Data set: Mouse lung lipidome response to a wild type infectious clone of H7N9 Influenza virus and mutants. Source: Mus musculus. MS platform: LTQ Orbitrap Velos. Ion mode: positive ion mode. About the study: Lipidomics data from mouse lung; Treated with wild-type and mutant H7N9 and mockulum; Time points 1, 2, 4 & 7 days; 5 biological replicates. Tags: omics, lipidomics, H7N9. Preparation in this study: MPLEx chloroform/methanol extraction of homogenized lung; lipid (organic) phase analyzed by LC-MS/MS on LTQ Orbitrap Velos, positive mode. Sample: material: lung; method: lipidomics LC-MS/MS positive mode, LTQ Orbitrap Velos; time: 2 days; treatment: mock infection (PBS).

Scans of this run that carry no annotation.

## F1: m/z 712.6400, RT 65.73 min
579.6056   100.0%, 438.4183   56.9%, 439.4087   52.6%, 578.6432   34.5%, 412.4081   28.8%, 413.3912   24.8%, 437.4273   21.2%, 695.6876   19.2%, 411.3997   12.9%, 577.5853   7.3%, 694.7430   4.1%

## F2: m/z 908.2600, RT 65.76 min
355.0703   100.0%, 359.0289   87.6%, 221.0844   85.9%, 149.0450   77.2%, 225.0430   60.2%, 299.0622   55.8%, 341.0179   52.6%, 357.0676   48.4%, 356.0705   45.6%, 239.0949   44.1%, 361.0263   42.9%, 285.0099   42.5%, 281.0514   41.4%, 360.0295   41.0%, 343.0166   30.3%, 429.0894   26.6%, 342.0185   24.4%, 222.0848   20.7%, 431.0865   20.3%, 300.0623   18.6%, 223.0810   17.7%, 167.0555   17.5%

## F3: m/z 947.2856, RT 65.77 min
647.8259   100.0%, 887.5062   95.0%, 929.5651   91.3%, 702.1305   83.9%, 930.1803   72.5%, 883.0768   53.5%, 742.8832   49.2%, 916.0647   48.7%, 860.6016   44.0%, 889.5569   41.9%, 687.7172   40.6%, 901.8558   40.1%, 884.0720   37.0%, 830.2955   32.8%, 283.3143   26.1%, 783.9253   26.0%, 263.9520   24.8%, 874.2299   24.5%, 876.8229   21.9%, 665.6932   21.0%, 819.1306   20.3%, 641.7222   16.8%

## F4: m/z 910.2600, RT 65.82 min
357.0679   100.0%, 361.0267   94.4%, 149.0451   87.6%, 221.0845   83.5%, 355.0704   65.4%, 343.0162   63.8%, 225.0432   63.3%, 356.0711   62.6%, 359.0300   62.2%, 301.0595   51.8%, 360.0301   47.7%, 358.0689   44.9%, 299.0622   43.8%, 341.0179   42.3%, 223.0812   39.0%, 239.0948   38.9%, 431.0873   38.9%, 281.0517   37.9%, 342.0190   34.8%, 285.0098   34.1%, 222.0850   32.2%, 300.0630   30.2%

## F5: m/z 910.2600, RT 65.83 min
431.1003   100.0%, 357.1681   52.5%, 430.1384   41.0%, 432.1208   40.0%, 429.1781   39.7%, 433.0869   35.9%, 355.0612   24.2%, 342.9907   24.2%, 356.0598   20.9%, 358.0491   18.0%, 893.2551   15.1%, 341.0073   13.0%, 342.0195   12.8%, 359.1473   10.3%, 344.0386   8.1%, 281.0327   8.0%, 345.1298   7.7%, 267.0113   7.5%, 283.0495   6.0%, 505.2010   5.5%, 282.0490   4.5%, 269.0435   4.2%

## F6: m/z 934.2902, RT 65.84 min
429.2080   100.0%, 772.7925   21.4%, 305.9534   18.9%, 871.0455   17.5%, 888.1226   16.4%, 355.0693   15.3%, 637.6133   13.3%, 840.5153   11.4%, 916.7472   10.2%, 503.1570   9.6%, 889.2150   9.3%, 810.8367   9.1%, 651.6100   8.7%, 456.2566   8.4%, 873.8558   6.1%, 686.8555   6.1%, 605.6669   5.9%, 312.2396   5.2%, 898.2537   5.2%, 266.9841   5.1%, 902.4148   4.4%, 889.9739   4.3%

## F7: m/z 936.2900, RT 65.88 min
918.7765   100.0%, 683.3827   97.8%, 681.7748   62.5%, 847.4264   45.0%, 917.9668   44.9%, 754.7013   34.1%, 666.5010   33.7%, 812.5356   33.6%, 675.7814   33.0%, 355.1082   32.5%, 616.5387   31.7%, 395.2261   29.6%, 473.1231   28.5%, 676.5936   27.7%, 267.0735   25.2%, 678.6413   24.7%, 655.1085   23.2%, 834.5277   20.5%, 306.9376   17.1%, 430.2672   15.4%, 306.2943   15.3%, 877.7115   13.2%

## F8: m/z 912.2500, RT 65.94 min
361.0261   100.0%, 357.0684   90.9%, 149.0452   83.0%, 221.0847   66.0%, 359.0622   57.1%, 343.0161   55.6%, 358.0691   55.1%, 362.0264   53.3%, 223.0811   50.6%, 363.0251   49.8%, 301.0594   49.5%, 360.0316   44.9%, 151.0416   44.0%, 356.0710   40.4%, 222.0854   40.2%, 283.0484   39.4%, 227.0397   38.1%, 355.0711   37.5%, 225.0437   37.3%, 287.0076   34.9%, 344.0162   34.9%, 299.0624   33.9%

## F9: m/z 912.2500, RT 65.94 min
431.0650   100.0%, 432.0533   77.3%, 433.0812   77.2%, 357.0287   46.2%, 358.0156   38.3%, 434.0710   33.2%, 430.1240   32.5%, 359.1274   30.8%, 342.9749   23.3%, 356.0351   23.3%, 429.0352   19.2%, 355.0829   18.0%, 895.1863   18.0%, 435.0797   17.5%, 344.9958   17.2%, 343.9786   13.8%, 283.0135   13.1%, 360.1277   11.8%, 341.9686   10.4%, 341.1057   9.9%, 280.9851   8.4%, 346.0256   8.0%

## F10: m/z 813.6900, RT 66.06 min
183.9342   100.0%, 795.7450   24.1%, 628.5701   13.4%, 753.6023   6.3%, 754.5986   4.5%

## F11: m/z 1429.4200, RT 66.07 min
1387.4109   100.0%, 1413.4076   78.6%, 578.6431   64.3%, 481.5504   61.7%, 1392.9690   52.4%, 979.3396   45.1%, 326.0956   44.0%, 1301.9261   37.0%, 342.1622   31.9%, 852.7162   30.4%, 1369.2473   27.5%, 461.2222   24.0%, 817.8174   19.8%, 1367.9478   14.0%

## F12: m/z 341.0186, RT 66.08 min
324.9935   100.0%, 326.0087   47.2%, 323.2222   33.7%, 322.3529   19.5%, 281.2589   18.2%, 267.1652   16.1%, 299.2967   14.1%, 305.2531   8.3%, 209.1249   8.0%, 283.1569   6.1%, 123.0930   5.7%, 296.1674   5.4%, 324.3252   4.9%, 282.0099   4.7%, 195.0915   4.3%

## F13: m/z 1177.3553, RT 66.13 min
237.0796   100.0%, 238.0800   37.1%, 239.0762   20.6%, 223.0638   8.4%, 163.0608   6.2%, 311.0988   4.5%

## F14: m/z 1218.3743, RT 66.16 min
1201.1166   100.0%, 371.1633   51.3%, 1174.3896   46.1%, 520.2946   45.6%, 281.3419   38.1%, 1201.9116   34.8%, 899.2057   33.2%, 771.3636   32.5%, 1157.3544   26.6%, 830.7205   24.1%, 882.7883   23.4%, 785.3506   23.2%, 1164.1078   23.2%, 889.7089   23.0%, 1161.1718   19.8%, 1083.4561   19.7%, 991.1345   19.3%, 1056.7032   19.2%, 1187.2489   18.5%, 382.4576   17.7%, 1202.5682   17.4%, 1103.1395   16.7%

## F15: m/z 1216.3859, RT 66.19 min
1199.2123   100.0%, 1185.4100   45.8%, 787.5907   32.6%, 585.5261   31.9%, 1108.0334   29.6%, 896.7062   26.2%, 519.3156   24.5%, 1182.1331   23.0%, 1200.0698   22.9%, 1158.3877   22.1%, 781.6400   20.3%, 797.6862   18.4%, 429.9254   18.1%, 1032.0992   16.4%, 845.5758   15.7%, 1143.3804   14.7%, 549.9688   14.6%, 515.4599   14.0%, 865.4414   13.9%, 894.5867   13.5%, 946.6807   12.9%, 896.0985   12.4%

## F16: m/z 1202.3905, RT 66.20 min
1126.3635   100.0%, 1167.7950   15.7%, 1185.2168   11.6%, 919.9863   11.0%, 1087.7463   10.4%, 429.1224   10.2%, 1060.5251   9.9%, 341.0442   9.7%, 1186.4281   9.4%, 1139.8242   9.3%, 1027.3961   8.8%, 932.8763   8.3%, 837.8093   8.1%, 999.9664   7.9%, 627.6350   7.9%, 679.6414   7.9%, 860.6019   7.5%, 1118.6909   7.4%, 839.9065   6.9%, 504.1323   6.8%, 1144.7382   6.6%, 934.1818   6.3%

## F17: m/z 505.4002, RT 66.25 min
487.4079   100.0%, 282.9718   98.1%, 280.9931   56.7%, 282.0108   35.9%, 417.0678   31.1%, 460.1371   29.7%, 489.0792   23.2%, 445.3132   20.6%, 447.1396   19.2%, 221.0375   18.9%, 488.2921   18.0%, 223.0435   13.6%, 343.0332   13.1%, 418.1203   8.9%, 415.2965   8.8%, 441.4164   7.3%, 222.0707   7.3%, 416.1412   6.5%, 375.2576   6.3%, 299.1378   6.0%, 401.2969   6.0%, 341.0695   5.8%

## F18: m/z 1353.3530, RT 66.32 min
429.0640   100.0%, 341.0425   73.4%, 371.1127   73.1%, 445.1064   53.0%, 446.1664   52.9%, 355.0574   45.8%, 324.9751   39.9%, 430.1529   32.5%, 519.1137   25.6%, 372.0425   22.8%, 1335.4279   21.6%, 356.0579   19.2%, 503.1140   17.4%, 281.1310   17.1%, 520.2471   16.8%, 342.0303   13.3%, 1293.5724   12.8%, 415.1334   11.1%, 540.6838   10.1%, 1232.3075   10.0%, 1307.4037   7.1%, 325.9174   6.4%

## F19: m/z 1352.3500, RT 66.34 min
355.0828   100.0%, 445.1960   64.8%, 429.0568   64.1%, 371.1702   59.1%, 341.0058   42.8%, 324.9854   31.2%, 519.1806   21.6%, 281.0465   16.9%, 503.1317   15.3%, 1334.2590   7.6%, 1335.0254   6.8%, 326.9615   5.2%, 577.1049   4.8%, 415.1199   4.7%

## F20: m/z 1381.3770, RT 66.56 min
1273.4622   100.0%, 1363.5968   76.3%, 985.1172   57.3%, 978.7169   40.1%, 1338.5177   38.0%, 995.1158   33.2%, 333.2665   28.4%, 1223.5511   19.1%

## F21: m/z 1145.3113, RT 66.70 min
237.0795   100.0%, 238.0800   21.5%, 239.0760   13.3%, 223.0640   8.4%

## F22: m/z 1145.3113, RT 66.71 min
237.0590   100.0%, 311.0707   47.2%, 429.1572   30.3%, 355.0714   29.6%, 503.1827   16.7%, 239.0958   14.8%, 445.1151   14.6%, 371.0746   12.8%, 607.2720   12.7%, 1128.9178   12.6%, 341.0539   11.6%, 431.1639   11.5%, 608.3887   11.3%, 280.9836   11.2%, 238.0135   10.8%, 430.0919   10.5%, 1114.2885   10.4%, 1111.0625   10.0%, 459.2054   9.9%, 757.2548   9.9%, 681.2750   9.8%, 372.1375   9.2%

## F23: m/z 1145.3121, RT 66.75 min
237.0213   100.0%, 355.0202   43.2%, 429.0617   27.0%, 311.1251   26.0%, 446.1580   19.1%, 238.0817   19.1%, 430.1446   18.2%, 356.0943   15.2%, 445.2191   14.8%, 312.1510   14.2%, 371.1276   12.6%, 372.1548   12.4%, 341.0623   12.1%, 756.3651   11.5%, 504.1470   11.3%, 830.3107   10.9%, 266.9945   10.9%, 385.1984   10.7%, 1113.3612   10.4%, 281.0038   9.4%, 681.3061   8.8%, 519.1842   8.2%

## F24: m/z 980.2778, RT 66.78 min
299.0622   100.0%, 355.0703   96.8%, 359.0291   96.7%, 221.0846   87.6%, 149.0450   85.3%, 281.0515   78.9%, 341.0184   64.6%, 225.0431   63.7%, 415.0373   45.7%, 239.0952   36.5%, 285.0101   35.9%, 429.0895   22.5%, 344.9769   21.5%, 167.0555   15.3%, 400.9847   12.6%, 418.9958   7.9%, 475.0048   7.6%, 147.0657   6.8%, 326.9657   6.7%, 207.0323   6.6%, 266.9995   6.1%, 295.1039   5.4%

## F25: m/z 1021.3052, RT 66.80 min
1004.9486   100.0%, 961.7101   91.7%, 1003.9436   81.0%, 922.9132   60.2%, 935.1764   43.6%, 485.3672   38.6%, 664.5663   34.6%, 371.2034   33.7%, 951.9863   32.6%, 747.6079   31.0%, 757.7175   30.5%, 868.8936   24.0%, 646.0295   23.3%, 596.5278   22.1%, 729.7275   21.9%, 840.7406   21.5%, 958.6990   20.7%, 850.8729   19.2%, 964.1820   19.0%, 836.6281   18.3%, 1005.8219   18.3%, 763.8755   17.9%

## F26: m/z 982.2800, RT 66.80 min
149.0450   100.0%, 299.0620   83.9%, 221.0845   81.0%, 359.0287   68.8%, 281.0513   60.3%, 355.0704   59.6%, 225.0431   57.0%, 341.0182   44.2%, 239.0952   35.5%, 361.0269   31.2%, 360.0294   29.8%, 356.0708   28.8%, 357.0678   28.0%, 285.0096   28.0%, 415.0357   25.4%, 300.0628   24.2%, 167.0554   21.2%, 301.0594   20.3%, 343.0166   19.8%, 282.0515   18.3%, 342.0183   17.4%, 283.0489   17.0%

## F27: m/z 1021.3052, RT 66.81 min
1002.8284   100.0%, 1003.5631   87.8%, 839.8070   55.3%, 838.8021   51.4%, 1004.1833   49.0%, 659.6517   46.8%, 945.7543   37.7%, 846.2382   35.3%, 961.7704   35.1%, 963.8959   31.7%, 958.0717   31.2%, 695.7889   29.1%, 613.6049   27.7%, 632.5238   25.0%, 984.9797   23.2%, 810.8542   21.4%, 961.0552   20.3%, 536.2891   20.0%, 545.4887   18.6%, 754.9065   18.2%, 849.7040   17.0%, 819.9459   16.6%

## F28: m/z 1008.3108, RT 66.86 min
990.9436   100.0%, 992.0605   71.8%, 949.8785   39.9%, 341.0596   33.5%, 476.5073   26.3%, 539.7031   23.9%, 504.4732   23.4%, 974.8756   23.4%, 973.3213   22.7%, 281.1682   19.3%, 961.3108   18.8%, 967.0754   18.2%, 965.5198   18.1%, 355.1146   17.7%, 866.8175   17.7%, 792.8848   16.6%, 251.0809   16.3%, 479.3272   16.2%, 894.9275   15.5%, 709.1768   15.1%, 503.2445   13.8%, 268.0929   13.4%

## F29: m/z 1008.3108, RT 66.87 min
990.2007   100.0%, 429.1677   52.5%, 503.2151   46.9%, 897.8691   32.8%, 991.0830   29.7%, 963.0963   29.6%, 281.0194   28.8%, 923.8102   26.3%, 965.0530   24.2%, 944.9608   20.8%, 950.0669   19.0%, 991.8064   18.3%, 794.7349   16.5%, 785.8051   16.3%, 839.8312   15.0%, 924.6550   13.1%, 628.7081   12.3%, 769.7258   11.8%, 948.7621   10.9%, 939.1527   10.9%, 493.4614   10.4%, 512.3760   9.7%

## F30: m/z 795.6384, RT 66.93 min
197.0560   100.0%, 763.6899   46.4%, 777.7211   43.1%, 599.6359   25.4%, 713.6287   16.5%, 764.7255   15.7%, 611.7085   14.6%, 543.5448   14.4%, 585.6166   13.3%, 739.7068   11.1%, 699.6289   10.8%, 645.5532   10.0%, 671.5912   9.2%, 685.5687   8.5%, 535.4938   7.9%, 603.5182   7.8%, 237.0734   7.7%, 577.5179   7.6%, 597.6122   6.9%, 725.6500   6.5%, 353.3993   6.2%, 589.5599   5.8%

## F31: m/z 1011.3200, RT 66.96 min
993.0421   100.0%, 994.0464   88.8%, 966.2236   69.0%, 281.0881   44.4%, 431.0573   40.4%, 949.9894   37.1%, 356.1052   34.7%, 504.1341   30.3%, 506.2569   28.7%, 355.0765   27.0%, 430.1334   27.0%, 952.0443   26.9%, 926.5941   26.8%, 964.8655   26.7%, 948.7351   23.4%, 974.8333   22.6%, 954.0184   21.8%, 505.2416   21.0%, 935.6853   20.7%, 325.1023   20.2%, 341.3259   19.2%, 951.1523   19.0%

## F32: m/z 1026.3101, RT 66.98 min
1008.1807   100.0%, 1009.1721   36.9%, 837.8265   31.5%, 966.0328   27.9%, 429.1876   22.2%, 864.7092   20.3%, 838.8107   19.8%, 355.1199   15.3%, 938.0675   13.5%, 977.2906   13.4%, 341.0847   12.7%, 965.1027   10.9%, 966.9525   10.9%, 503.3580   10.3%, 445.7839   9.2%, 964.0326   9.2%, 952.7849   9.1%, 967.9692   8.8%, 371.2374   8.7%, 950.2236   8.5%, 896.0284   8.4%, 839.8912   8.3%

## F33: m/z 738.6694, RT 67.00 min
465.4191   100.0%, 577.5351   82.4%, 439.4177   46.4%, 549.5298   45.9%, 467.4424   23.4%, 493.4735   17.3%, 721.6549   16.2%, 521.4932   7.2%, 466.1680   4.2%

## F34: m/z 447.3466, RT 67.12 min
289.1142   100.0%, 141.0609   68.1%, 307.1663   29.0%, 85.0928   16.8%, 99.1210   13.2%, 431.0976   10.6%, 148.9890   4.9%

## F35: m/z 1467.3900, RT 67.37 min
1449.3898   100.0%, 1393.4270   62.1%, 1381.4963   55.8%, 895.4146   49.7%, 1421.1937   48.0%, 1248.9171   46.0%, 1311.3683   38.5%, 770.8115   38.1%, 760.7992   36.5%, 1349.1995   29.5%, 1211.2809   23.1%, 1425.5818   21.2%, 1030.9816   19.8%, 835.5494   19.2%, 1407.1483   18.3%, 1183.0726   16.9%, 618.3049   16.8%, 358.3781   16.2%, 889.9088   14.0%, 1094.9877   13.2%, 839.5354   12.1%, 721.6292   10.7%

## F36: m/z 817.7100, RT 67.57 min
800.7178   100.0%, 183.9872   67.7%, 799.7666   25.3%, 520.4651   21.8%, 546.4980   19.2%, 600.5483   18.0%, 522.4940   15.9%, 519.4915   15.3%, 572.4948   15.1%, 574.5377   13.2%, 545.4929   13.0%, 782.7854   12.8%, 184.9916   11.7%, 521.4736   10.8%, 602.5693   7.3%, 518.4659   7.3%, 599.5514   7.2%, 571.5012   6.4%, 798.7461   6.2%, 573.5236   4.9%, 548.4866   4.1%, 576.5845   4.1%

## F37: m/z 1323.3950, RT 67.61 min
237.0796   100.0%, 238.0791   26.3%, 1296.9453   23.2%, 239.0769   9.3%, 249.9993   7.9%, 517.8176   7.5%, 685.7657   6.9%, 595.5463   6.8%, 448.5450   6.4%, 690.9903   6.0%, 167.9497   5.6%, 463.8040   5.5%, 284.1813   5.3%

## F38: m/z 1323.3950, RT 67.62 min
237.0792   100.0%, 1296.9438   22.8%, 238.0791   16.0%, 1262.8650   9.0%, 431.7406   8.0%, 223.0609   8.0%, 644.0352   7.5%, 1297.3494   7.5%, 163.0597   7.5%, 310.7388   6.7%, 413.1478   6.6%, 134.9817   5.6%, 479.9597   5.5%, 472.9180   5.4%, 656.0416   5.4%

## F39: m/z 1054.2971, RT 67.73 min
355.0704   100.0%, 221.0847   76.7%, 299.0623   68.7%, 149.0451   61.3%, 359.0292   54.5%, 281.0517   50.2%, 225.0432   46.7%, 285.0100   37.8%, 341.0183   37.1%, 239.0953   32.8%, 415.0373   29.5%, 344.9766   17.5%, 167.0557   14.2%, 400.9850   13.4%, 429.0896   11.9%, 418.9966   7.6%, 266.9994   5.4%

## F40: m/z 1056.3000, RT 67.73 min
355.0704   100.0%, 221.0846   93.4%, 149.0450   88.1%, 299.0622   82.2%, 281.0515   72.7%, 225.0431   69.1%, 359.0292   50.0%, 239.0952   42.7%, 356.0706   38.3%, 285.0100   35.3%, 341.0182   35.2%, 357.0680   33.5%, 361.0268   24.3%, 300.0625   24.1%, 415.0375   23.0%, 360.0296   21.7%, 167.0555   21.5%, 222.0847   20.3%, 301.0588   19.5%, 282.0526   16.4%, 344.9758   14.5%, 283.0490   13.2%

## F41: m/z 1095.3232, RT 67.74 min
1078.0507   100.0%, 1077.1582   43.8%, 890.8302   25.9%, 996.2400   19.1%, 1046.9891   18.5%, 1078.9718   12.2%, 990.1996   11.7%, 853.8109   11.7%, 901.1915   10.4%, 1037.2428   10.3%, 908.6589   10.3%, 682.8843   10.2%, 966.5844   10.1%, 484.6547   10.0%, 950.1570   9.8%, 810.9695   9.4%, 948.9821   9.0%, 934.1925   8.0%, 1036.4243   7.3%, 1034.2253   6.9%, 1034.9930   6.9%, 960.8108   6.8%

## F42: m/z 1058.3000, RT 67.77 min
149.0449   100.0%, 221.0844   93.8%, 357.0678   77.2%, 299.0622   72.6%, 355.0695   65.4%, 225.0433   59.0%, 356.0718   51.4%, 281.0518   51.0%, 361.0270   49.9%, 300.0626   49.5%, 301.0591   45.6%, 359.0314   42.7%, 239.0953   42.0%, 282.0515   39.1%, 283.0488   37.0%, 343.0156   34.3%, 417.0357   30.0%, 285.0091   29.9%, 287.0064   27.0%, 222.0857   26.7%, 360.0298   26.1%, 226.0436   25.8%

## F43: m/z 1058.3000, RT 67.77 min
357.0807   100.0%, 355.0711   81.0%, 356.0818   76.3%, 281.0756   45.8%, 431.1077   43.8%, 358.0850   36.8%, 505.1768   36.1%, 430.1077   32.6%, 282.0328   30.4%, 283.0222   30.2%, 429.0788   28.9%, 504.1205   27.4%, 506.1655   22.8%, 1041.1526   21.2%, 432.1771   18.9%, 341.0862   18.6%, 507.1353   17.7%, 503.1177   17.6%, 267.0540   17.4%, 343.0252   17.1%, 341.9895   13.9%, 359.0877   13.8%

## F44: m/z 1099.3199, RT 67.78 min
1081.2014   100.0%, 837.9851   35.7%, 446.1267   34.2%, 969.8285   23.3%, 1039.6378   18.5%, 1064.0990   18.2%, 445.2308   17.6%, 870.0425   17.1%, 951.0695   16.5%, 416.1107   16.2%, 355.0880   15.9%, 940.1016   13.7%, 265.0350   13.7%, 1038.3182   13.0%, 889.8878   12.5%, 999.9410   12.4%, 895.9462   12.0%, 1041.8373   11.4%, 266.8942   10.7%, 916.8280   10.4%, 966.8285   10.4%, 1083.8225   9.9%

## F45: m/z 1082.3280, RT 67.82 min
1065.1180   100.0%, 356.0769   64.3%, 250.0201   24.0%, 355.0276   23.3%, 500.8741   21.8%, 1050.4927   21.4%, 1029.3300   20.1%, 281.0262   18.7%, 640.3673   18.7%, 1047.0623   18.2%, 765.7927   17.2%, 1023.2378   16.7%, 429.1233   16.2%, 1062.9978   15.6%, 967.8430   14.3%, 879.2974   14.2%, 504.5916   12.0%, 250.9689   11.5%, 1066.3457   11.3%, 325.0527   10.4%, 922.8389   9.0%, 654.5342   8.9%

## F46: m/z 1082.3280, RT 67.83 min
1064.3267   100.0%, 355.2727   45.5%, 429.1411   43.4%, 1024.0673   39.4%, 1037.2891   38.4%, 281.1682   35.8%, 503.1293   26.6%, 1046.3085   25.0%, 868.1351   22.1%, 836.8750   20.1%, 824.7595   19.9%, 913.1538   18.6%, 725.2930   18.3%, 1024.9326   17.8%, 813.8949   16.1%, 994.1902   15.1%, 956.8124   13.8%, 341.0781   13.8%, 838.8290   13.2%, 1022.1693   12.5%, 1009.7242   12.4%, 982.0731   11.9%

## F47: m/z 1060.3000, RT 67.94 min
357.0684   100.0%, 149.0453   98.4%, 221.0847   80.8%, 301.0588   62.8%, 361.0274   58.8%, 225.0431   58.0%, 299.0630   54.5%, 356.0712   54.4%, 283.0488   51.8%, 281.0517   51.4%, 300.0621   48.0%, 358.0687   47.1%, 223.0810   44.7%, 359.0629   42.5%, 239.0950   41.5%, 151.0419   40.8%, 355.0711   40.0%, 282.0518   36.9%, 222.0855   36.3%, 343.0157   35.0%, 287.0067   33.8%, 227.0403   33.0%

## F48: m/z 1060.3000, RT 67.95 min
357.0906   100.0%, 358.0770   64.4%, 356.0741   56.3%, 355.0997   53.1%, 283.0339   45.8%, 359.0738   45.6%, 431.1400   42.1%, 281.0488   41.7%, 507.1791   36.4%, 506.1458   35.4%, 432.1402   34.6%, 505.1217   31.3%, 282.0503   29.8%, 433.1223   29.4%, 1043.2594   28.2%, 430.1017   25.3%, 343.0394   21.3%, 284.0012   19.5%, 429.1273   17.2%, 508.1696   16.5%, 504.2239   16.4%, 268.9825   16.3%

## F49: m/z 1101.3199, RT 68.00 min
1083.9866   100.0%, 1083.1555   90.9%, 1041.1913   79.4%, 945.7545   33.3%, 634.4278   32.3%, 1065.0009   29.1%, 445.9613   26.8%, 1024.2802   26.2%, 900.9365   25.8%, 729.1476   25.0%, 575.2969   24.5%, 523.6285   23.3%, 985.5835   22.8%, 823.5371   20.6%, 1042.2770   20.0%, 1015.2194   19.0%, 376.4374   18.9%, 1084.5933   18.7%, 838.7209   18.0%, 931.5740   17.2%, 821.6965   17.0%, 1039.0542   16.8%

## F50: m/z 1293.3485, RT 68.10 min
237.0793   100.0%, 238.0804   15.7%, 223.0633   10.0%, 239.0769   8.3%, 1108.8633   6.9%, 668.6054   6.8%, 665.9800   6.3%, 1281.1106   6.2%, 680.7056   6.1%, 392.1688   6.1%, 361.2077   6.0%, 322.8322   5.9%, 494.9847   5.9%, 978.7381   5.7%, 808.4690   5.6%, 578.2041   5.4%, 93.9340   5.3%, 356.0216   5.3%, 118.9260   5.1%

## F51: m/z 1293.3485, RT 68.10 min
311.1139   100.0%, 1276.1622   96.9%, 355.0819   65.8%, 341.0941   59.3%, 1234.2181   47.6%, 429.1353   39.1%, 681.1743   38.4%, 1277.3036   38.0%, 281.0414   31.5%, 430.0378   30.7%, 831.2990   29.6%, 282.0580   29.3%, 1262.4005   28.0%, 459.2189   27.9%, 757.4558   26.3%, 385.1363   25.7%, 356.1128   25.3%, 608.2195   25.2%, 371.2188   25.0%, 683.2264   24.2%, 503.1912   22.7%, 313.1112   21.4%

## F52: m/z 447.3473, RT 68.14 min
289.0661   100.0%, 141.0820   66.0%, 307.1722   30.5%, 85.0977   16.2%, 431.1188   5.0%, 148.9727   4.9%

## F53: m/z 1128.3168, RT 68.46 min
355.0706   100.0%, 221.0847   93.9%, 149.0450   81.5%, 299.0623   73.3%, 359.0291   70.9%, 225.0432   70.4%, 281.0518   56.9%, 239.0950   46.0%, 341.0186   41.2%, 285.0101   39.2%, 356.0709   38.0%, 360.0298   32.9%, 344.9753   21.5%, 300.0619   20.1%, 282.0513   18.5%, 415.0364   18.3%, 416.0377   18.0%, 222.0848   17.2%, 342.0200   16.0%, 167.0555   15.0%, 226.0427   14.0%, 400.9845   13.1%

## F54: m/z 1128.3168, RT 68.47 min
355.0703   100.0%, 221.0845   88.2%, 359.0291   80.1%, 299.0622   72.1%, 149.0450   68.8%, 225.0432   62.5%, 281.0516   53.6%, 341.0184   52.5%, 285.0101   42.3%, 239.0952   41.2%, 415.0370   28.6%, 429.0893   21.0%, 167.0555   15.7%, 400.9852   14.4%, 344.9766   14.0%, 418.9967   9.2%, 295.1027   7.4%, 266.9991   7.0%, 207.0320   6.2%, 147.0659   5.4%, 326.9661   4.6%, 209.0113   4.5%

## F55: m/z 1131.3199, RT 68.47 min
221.0846   100.0%, 149.0451   89.2%, 355.0699   74.0%, 299.0623   71.1%, 225.0430   70.3%, 356.0710   56.9%, 281.0516   56.1%, 359.0290   50.9%, 357.0688   46.5%, 239.0954   43.1%, 285.0099   42.6%, 341.0186   40.6%, 360.0294   40.0%, 361.0268   31.4%, 222.0846   28.6%, 300.0615   28.1%, 226.0440   26.8%, 167.0560   23.8%, 342.0186   20.9%, 240.0959   20.3%, 282.0521   20.1%, 286.0093   19.2%

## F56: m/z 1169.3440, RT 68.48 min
1152.6685   100.0%, 856.9409   74.4%, 1162.0000   74.1%, 914.1381   57.4%, 1151.9624   57.3%, 485.2727   56.4%, 1056.1427   50.8%, 1052.8867   50.4%, 852.8109   47.9%, 791.4572   46.2%, 1008.1976   45.8%, 1110.1299   43.6%, 343.2416   41.9%, 1081.7853   41.4%, 810.7462   40.4%, 836.7683   40.1%, 1106.3683   38.5%, 924.1918   37.5%, 1087.8289   36.7%, 1005.9471   35.1%, 685.7212   32.7%, 1153.3329   31.1%

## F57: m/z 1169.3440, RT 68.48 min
1151.1737   100.0%, 1095.0599   60.7%, 1106.1632   57.1%, 1006.4806   55.1%, 1121.8888   54.1%, 435.3305   45.4%, 911.1083   45.0%, 985.2079   40.1%, 758.6230   39.9%, 817.1017   38.4%, 748.7380   36.3%, 980.1339   36.1%, 911.9606   35.8%, 829.7589   33.7%, 839.6713   32.2%, 1112.2117   31.8%, 1081.0629   30.0%, 870.5618   29.6%, 505.4446   29.5%, 974.0248   29.4%, 539.4766   27.2%, 913.4961   26.9%

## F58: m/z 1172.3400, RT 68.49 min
1154.5115   100.0%, 429.1340   95.3%, 371.1608   82.5%, 919.7632   64.9%, 937.9076   59.6%, 1112.0598   59.4%, 1141.9821   47.2%, 1101.2499   45.8%, 896.0063   44.2%, 581.4214   41.7%, 1137.1576   39.3%, 873.5653   36.3%, 920.6837   36.2%, 445.2149   34.5%, 1092.8844   31.9%, 355.1660   29.6%, 912.5358   29.6%, 519.1482   25.4%, 683.8177   25.3%, 726.9506   22.1%, 1014.0392   20.2%, 280.9965   19.0%

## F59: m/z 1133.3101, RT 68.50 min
149.0449   100.0%, 221.0843   97.7%, 225.0430   72.4%, 357.0680   70.9%, 299.0618   68.7%, 355.0699   66.6%, 356.0705   60.4%, 361.0261   56.6%, 281.0513   53.2%, 359.0302   49.2%, 239.0948   45.5%, 360.0298   42.9%, 223.0806   42.0%, 301.0591   41.8%, 222.0852   38.7%, 358.0685   37.4%, 300.0626   37.3%, 341.0174   37.1%, 343.0155   35.7%, 283.0481   35.1%, 282.0521   34.4%, 285.0099   33.5%

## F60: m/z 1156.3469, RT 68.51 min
429.2491   100.0%, 1122.1991   40.5%, 430.2186   38.6%, 1112.4520   33.7%, 1022.2592   23.5%, 1139.3195   23.4%, 940.8778   23.1%, 1095.2902   20.9%, 341.1289   20.5%, 266.9288   18.4%, 724.3809   17.7%, 1037.3622   17.4%, 892.2548   16.3%, 1023.9586   16.1%, 843.1918   15.4%, 1057.9788   15.1%, 769.7823   15.1%, 697.2831   14.6%, 739.8647   13.9%, 1094.1239   13.8%, 471.2374   13.6%, 995.6504   13.4%
